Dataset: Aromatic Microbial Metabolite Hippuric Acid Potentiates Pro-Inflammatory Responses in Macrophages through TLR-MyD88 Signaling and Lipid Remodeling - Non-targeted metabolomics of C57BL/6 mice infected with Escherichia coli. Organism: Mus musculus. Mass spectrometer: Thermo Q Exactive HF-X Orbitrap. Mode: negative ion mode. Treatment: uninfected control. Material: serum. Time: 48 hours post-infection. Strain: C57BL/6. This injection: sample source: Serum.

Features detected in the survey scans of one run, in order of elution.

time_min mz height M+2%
1.23 246.191 1.6e6 -
1.23 555.442 1.6e6 -
1.23 251.704 1.6e6 -
1.23 274.194 1.6e6 -
1.23 274.223 1.6e6 -
1.23 529.427 1.5e6 -
1.23 254.225 1.4e6 -
1.23 498.931 1.3e6 -
1.23 505.427 1.3e6 -
1.23 361.202 1.1e6 -
1.23 261.186 1.0e6 -
1.23 258.192 1.0e6 -
1.23 274.725 9.8e5 -
1.23 471.348 9.5e5 -
1.23 268.241 8.8e5 -
1.23 527.411 8.7e5 -
1.23 593.479 6.5e5 -
1.23 273.186 6.3e5 -
1.23 553.427 5.7e5 -
1.25 289.246 4.5e6 -
1.25 559.474 3.9e6 -
1.25 238.194 3.5e6 -
1.25 236.178 3.4e6 -
1.25 224.178 3.4e6 -
1.25 222.163 3.2e6 -
1.25 259.199 3.0e6 -
1.25 260.207 2.8e6 -
1.25 286.223 2.7e6 -
1.25 447.348 2.3e6 -
1.25 268.205 2.2e6 -
1.25 577.484 2.2e6 -
1.25 501.395 1.8e6 -
1.25 449.364 1.8e6 -
1.25 513.276 1.7e6 -
1.25 473.283 1.7e6 -
1.25 347.186 1.6e6 -
1.25 475.380 1.6e6 -
1.25 218.178 1.6e6 -
1.25 223.672 1.6e6 -
1.25 445.333 1.6e6 -
